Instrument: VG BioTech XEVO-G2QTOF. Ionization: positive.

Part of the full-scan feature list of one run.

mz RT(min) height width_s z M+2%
1071.497 5.77 6.8e2 4 1 27
469.262 5.78 4.7e2 3 - -
487.271 5.78 2.8e2 7 - -
169.086 5.80 4.0e2 8 - -
283.167 5.80 1.7e2 7 - -
301.185 5.80 1.2e2 8 - -
415.226 5.80 1.1e2 3 - -
265.159 5.80 1.0e2 4 - -
469.248 5.81 9.7e1 9 - -
1073.490 5.83 2.0e2 5 - -
283.177 5.83 1.4e2 6 - -
487.260 5.83 1.0e2 10 - -
284.168 5.86 6.1e1 8 - -
1053.453 5.87 5.7e1 7 - -
451.237 5.88 7.8e1 11 - -
469.284 5.88 4.1e1 11 - -
